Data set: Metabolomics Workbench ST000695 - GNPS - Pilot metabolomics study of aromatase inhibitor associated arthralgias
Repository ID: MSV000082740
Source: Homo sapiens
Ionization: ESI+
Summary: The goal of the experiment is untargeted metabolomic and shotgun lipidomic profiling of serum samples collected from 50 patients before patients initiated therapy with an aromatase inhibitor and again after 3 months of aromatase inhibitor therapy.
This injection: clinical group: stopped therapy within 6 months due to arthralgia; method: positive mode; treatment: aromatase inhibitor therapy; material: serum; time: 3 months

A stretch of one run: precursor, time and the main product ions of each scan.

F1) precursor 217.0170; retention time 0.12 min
# Mass,Rel. Int.
55.052,60
59.059,123
83.042,110
98.970,999
111.037,127
111.046,85
115.952,173
133.968,209
155.060,550
157.006,226
158.000,328
173.069,555
175.974,266

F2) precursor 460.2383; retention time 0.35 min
# Mass,Rel. Int.
89.056,52
103.033,348
133.078,87
147.057,134
191.080,137
207.110,64
235.103,162
279.126,67
323.148,55
339.182,45
385.178,54
397.181,326
443.187,999
443.240,39

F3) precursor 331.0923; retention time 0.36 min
# Mass,Rel. Int.
198.083,96
208.064,57
210.080,85
211.075,54
226.072,330
236.055,98
242.065,101
252.049,53
253.059,112
254.065,406
255.065,54
256.083,126
268.082,194
270.061,999

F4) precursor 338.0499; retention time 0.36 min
# Mass,Rel. Int.
71.038,225
73.034,29
88.065,148
90.064,24
105.092,47
141.069,20
177.044,999
179.040,904
230.043,46
232.042,110
285.046,180
338.050,37

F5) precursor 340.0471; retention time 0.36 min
# Mass,Rel. Int.
71.038,118
73.034,54
88.066,63
90.061,77
107.085,20
126.035,30
177.044,313
179.041,999
181.038,365
232.045,92
234.041,51
287.041,173
323.207,24

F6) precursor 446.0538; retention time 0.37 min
# Mass,Rel. Int.
88.066,100
89.059,101
133.086,185
177.044,691
179.040,999
181.038,179
232.051,108
234.039,163
285.046,495
287.044,527
338.056,294
340.044,667
429.226,345
429.252,276

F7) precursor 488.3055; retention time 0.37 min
# Mass,Rel. Int.
59.052,42
80.947,49
117.053,44
133.088,79
138.906,97
147.105,50
196.860,77
254.825,333
395.230,27
434.882,282
471.289,416
488.311,999

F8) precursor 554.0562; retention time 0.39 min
# Mass,Rel. Int.
112.895,999
114.896,370
192.034,273
214.837,217
226.102,297
246.952,232
254.858,236
257.860,158
260.928,637
268.997,323
278.898,165
288.773,168
440.908,311
554.056,348

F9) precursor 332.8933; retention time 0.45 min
# Mass,Rel. Int.
136.940,999
234.917,874
332.894,234

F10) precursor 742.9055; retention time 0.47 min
# Mass,Rel. Int.
136.940,107
218.943,197
284.970,104
300.950,368
316.916,368
382.947,128
464.954,262
480.920,373
546.952,122
562.922,403
578.907,256
644.932,191
645.013,92
742.905,999

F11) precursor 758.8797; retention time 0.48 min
# Mass,Rel. Int.
136.940,126
218.943,172
234.915,99
300.947,459
316.921,532
332.891,84
398.923,183
464.950,138
480.928,445
496.901,243
562.917,171
578.904,521
660.903,255
758.882,999

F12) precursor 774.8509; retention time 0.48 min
# Mass,Rel. Int.
136.940,135
218.941,163
234.917,212
283.046,129
300.946,277
316.921,538
398.919,246
414.896,231
480.923,237
496.897,372
578.905,368
594.878,629
676.875,496
774.860,999

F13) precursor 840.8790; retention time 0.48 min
# Mass,Rel. Int.
300.947,344
316.920,355
382.946,172
398.919,207
464.946,292
480.923,542
496.892,122
562.925,477
578.909,368
594.879,205
660.902,644
742.902,242
742.976,207
840.884,999

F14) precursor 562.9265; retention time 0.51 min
# Mass,Rel. Int.
136.941,570
218.943,463
283.050,713
284.051,149
284.974,228
285.049,587
300.950,727
316.916,495
382.949,294
463.032,317
464.950,411
465.028,886
480.921,433
562.933,999

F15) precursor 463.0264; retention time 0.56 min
# Mass,Rel. Int.
136.937,22
194.117,75
195.120,37
267.067,24
269.077,78
283.048,999
343.065,28
361.074,36
365.044,62
381.026,102
403.068,40
446.198,32
463.024,294

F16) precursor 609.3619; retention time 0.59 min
# Mass,Rel. Int.
116.967,62
195.035,644
437.198,30
453.158,26
609.358,999

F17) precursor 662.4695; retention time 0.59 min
# Mass,Rel. Int.
89.067,14
119.084,16
119.094,8
133.082,43
145.124,18
415.203,53
415.236,45
453.160,126
454.175,157
455.157,110
456.168,79
468.193,197
602.156,18
662.463,999

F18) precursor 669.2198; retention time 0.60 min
# Mass,Rel. Int.
196.037,22
283.044,74
283.057,84
416.215,54
425.133,283
437.173,33
437.194,235
453.164,999
455.172,60
474.258,77
475.273,80
669.226,218

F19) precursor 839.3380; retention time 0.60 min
# Mass,Rel. Int.
425.136,250
453.167,999
839.337,110

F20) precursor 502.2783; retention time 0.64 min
# Mass,Rel. Int.
70.064,9
88.076,197
88.117,10
119.087,61
135.077,6
415.208,184
449.356,59
502.277,999

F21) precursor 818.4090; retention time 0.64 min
# Mass,Rel. Int.
119.085,110
135.081,29
281.136,56
387.179,209
404.205,123
415.210,999
432.237,473
818.404,168

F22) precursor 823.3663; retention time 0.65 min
# Mass,Rel. Int.
409.158,274
437.192,999
453.168,94
823.365,227

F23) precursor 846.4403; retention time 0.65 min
# Mass,Rel. Int.
119.086,117
135.080,33
281.138,74
415.210,999
432.237,405
846.438,153

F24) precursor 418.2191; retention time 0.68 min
# Mass,Rel. Int.
105.069,46
107.091,26
108.090,30
119.086,665
120.089,522
121.092,214
122.093,33
133.067,34
135.080,32
249.112,35
267.123,47
282.140,62
401.194,28
418.221,999

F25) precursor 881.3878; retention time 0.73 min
# Mass,Rel. Int.
415.207,24
416.208,26
437.191,296
449.240,47
450.236,40
453.166,235
467.140,25
467.190,999
881.390,259

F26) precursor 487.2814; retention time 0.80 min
# Mass,Rel. Int.
59.062,194
73.076,41
73.085,11
119.087,31
135.076,5
195.031,6
415.214,35
487.283,999

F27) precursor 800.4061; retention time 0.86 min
# Mass,Rel. Int.
119.085,109
135.079,25
281.137,53
313.121,144
369.183,603
386.208,309
397.206,23
415.211,999
432.238,247

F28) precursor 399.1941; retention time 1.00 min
# Mass,Rel. Int.
83.051,45
119.086,220
175.014,49
199.069,36
227.047,86
235.144,68
256.963,50
283.114,80
287.067,180
299.157,41
338.963,47
342.028,31
343.128,999
399.193,717

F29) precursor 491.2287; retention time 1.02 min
# Mass,Rel. Int.
59.064,177
431.170,25
491.229,999

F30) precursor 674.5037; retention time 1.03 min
# Mass,Rel. Int.
59.054,22
145.126,14
159.077,35
173.153,37
614.169,70
674.494,999

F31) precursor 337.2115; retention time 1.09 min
# Mass,Rel. Int.
59.063,76
105.067,31
119.084,50
133.067,136
159.114,38
187.098,31
201.040,43
216.966,45
234.957,47
256.976,37
277.180,106
279.089,93
295.042,109
337.209,999

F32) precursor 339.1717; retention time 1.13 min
# Mass,Rel. Int.
59.064,90
98.976,186
129.072,139
147.082,66
147.119,47
158.996,242
219.013,126
219.048,73
227.048,431
256.954,59
278.955,57
279.029,108
283.109,999
339.171,493

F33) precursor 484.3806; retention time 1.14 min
# Mass,Rel. Int.
89.061,39
133.085,91
177.116,57
327.202,275
333.254,43
385.341,51
395.324,68
403.356,164
413.340,141
421.359,68
431.355,252
449.361,318
467.365,654
484.382,999

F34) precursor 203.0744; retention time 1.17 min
# Mass,Rel. Int.
82.998,508
101.011,999
119.022,108
143.018,79
143.028,79
143.059,237
161.068,210
168.144,171
170.105,43

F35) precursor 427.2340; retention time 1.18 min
# Mass,Rel. Int.
59.063,421
99.045,11
100.114,9
101.063,22
119.085,40
119.091,18
232.997,34
329.115,17
367.066,21
410.287,22
427.234,999

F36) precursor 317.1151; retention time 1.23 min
# Mass,Rel. Int.
98.976,17
123.118,33
136.934,33
178.933,12
196.924,18
196.940,18
214.948,13
254.264,55
256.962,161
264.239,61
274.973,36
282.250,177
300.258,205
317.114,999

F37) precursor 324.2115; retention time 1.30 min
# Mass,Rel. Int.
97.068,43
101.064,88
115.073,141
149.024,999
184.135,119
205.080,188
279.095,496
279.157,584

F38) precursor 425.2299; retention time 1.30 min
# Mass,Rel. Int.
133.066,999
135.084,206
141.092,140
149.024,108
177.121,39
177.132,197
291.155,721
352.091,222
408.161,119

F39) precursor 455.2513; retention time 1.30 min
# Mass,Rel. Int.
59.063,999
95.096,22
119.086,157
195.040,48
455.254,999

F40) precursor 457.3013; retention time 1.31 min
# Mass,Rel. Int.
59.064,192
156.137,20
157.140,21
161.134,62
336.976,15
337.202,135
396.933,16
399.243,115
457.295,999

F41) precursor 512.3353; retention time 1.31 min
# Mass,Rel. Int.
104.106,138
184.076,145
431.376,136
441.374,23
459.364,23
477.386,299
512.328,999

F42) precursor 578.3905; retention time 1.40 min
# Mass,Rel. Int.
104.106,25
184.072,110
451.168,27
502.324,56
520.338,999
561.274,26
578.391,119

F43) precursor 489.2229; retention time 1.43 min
# Mass,Rel. Int.
59.064,344
119.086,44
120.089,94
133.065,196
134.071,68
135.080,43
249.112,189
250.119,194
309.174,40
310.175,55
415.198,35
472.277,149
472.343,43
489.226,999

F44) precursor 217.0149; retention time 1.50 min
# Mass,Rel. Int.
98.976,471
111.051,999
157.007,297
157.024,445

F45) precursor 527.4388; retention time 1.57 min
# Mass,Rel. Int.
59.062,221
59.082,9
104.109,39
163.116,15
219.176,10
240.094,6
337.275,29
454.015,17
478.255,35
497.773,62
502.326,36
509.269,63
510.417,36
527.437,999

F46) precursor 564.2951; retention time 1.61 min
# Mass,Rel. Int.
119.086,378
129.052,30
133.067,39
279.125,108
413.196,154
427.177,31
515.320,23
529.259,23
547.226,51
547.263,999
564.297,429

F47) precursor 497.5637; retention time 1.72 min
# Mass,Rel. Int.
86.098,44
104.108,228
105.111,64
125.000,71
184.073,999
185.076,327
314.275,71
420.260,27
479.332,469
495.753,32

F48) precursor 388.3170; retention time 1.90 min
# Mass,Rel. Int.
59.063,999
71.091,23
95.084,22
111.044,40
129.054,127
133.085,22
147.066,28
259.193,56
325.307,39
337.324,26
371.180,28
371.232,67
371.318,277
388.316,969

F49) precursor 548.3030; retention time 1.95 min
# Mass,Rel. Int.
104.110,15
119.087,18
162.958,31
184.073,187
195.038,44
327.280,21
407.761,22
488.206,23
489.236,220
492.275,18
530.351,26
531.190,39
531.271,42
548.310,999

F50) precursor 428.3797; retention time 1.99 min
# Mass,Rel. Int.
59.063,999
85.029,62
271.150,81
365.334,53
375.330,135
375.361,90
383.219,55
383.331,379
383.344,64
393.257,74
393.339,453
411.307,123
411.332,165
411.347,274

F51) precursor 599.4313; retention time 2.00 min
# Mass,Rel. Int.
319.193,999
337.204,241
470.226,21
526.294,31
599.431,640

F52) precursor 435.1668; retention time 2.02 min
# Mass,Rel. Int.
83.051,14
117.010,130
147.020,81
159.015,44
165.031,189
183.041,164
195.036,21
229.002,480
379.107,85
417.159,10
418.204,20
435.166,999

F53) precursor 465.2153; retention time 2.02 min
# Mass,Rel. Int.
119.087,166
131.085,98
197.070,144
220.128,489
223.150,84
225.063,136
235.147,999
237.164,412
281.113,152
313.132,121
331.144,883
387.192,134
405.220,69
409.115,80

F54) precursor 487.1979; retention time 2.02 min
# Mass,Rel. Int.
119.086,15
219.057,84
232.972,22
353.131,199
427.020,29
487.196,999

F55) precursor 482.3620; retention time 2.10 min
# Mass,Rel. Int.
89.061,118
104.108,46
133.086,186
177.112,101
184.074,20
195.121,25
239.153,26
283.175,999
465.376,287

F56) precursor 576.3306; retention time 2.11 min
# Mass,Rel. Int.
119.086,250
133.063,40
235.149,34
237.158,25
263.126,103
307.119,28
397.198,148
411.181,91
531.270,639
576.329,999

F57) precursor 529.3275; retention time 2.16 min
# Mass,Rel. Int.
91.062,30
104.107,126
133.092,36
134.094,36
178.116,14
328.205,132
329.214,306
330.206,95
445.198,220
492.337,23
492.365,23
512.197,118
512.402,94
529.330,999

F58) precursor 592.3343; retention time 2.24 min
# Mass,Rel. Int.
59.062,46
279.234,19
295.194,38
461.350,24
479.052,61
495.072,409
513.078,34
513.099,49
531.277,60
532.325,77
551.136,96
551.415,35
557.448,119
592.333,999

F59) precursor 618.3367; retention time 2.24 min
# Mass,Rel. Int.
88.078,80
119.087,53
263.129,50
263.141,17
307.111,12
307.122,18
397.191,21
411.178,49
531.271,318
531.291,31
616.424,9
618.336,999

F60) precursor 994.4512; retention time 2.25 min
# Mass,Rel. Int.
321.030,34
377.089,295
433.155,401
489.214,999
506.241,386
865.282,93
865.310,25
921.371,78
977.414,69
994.442,306
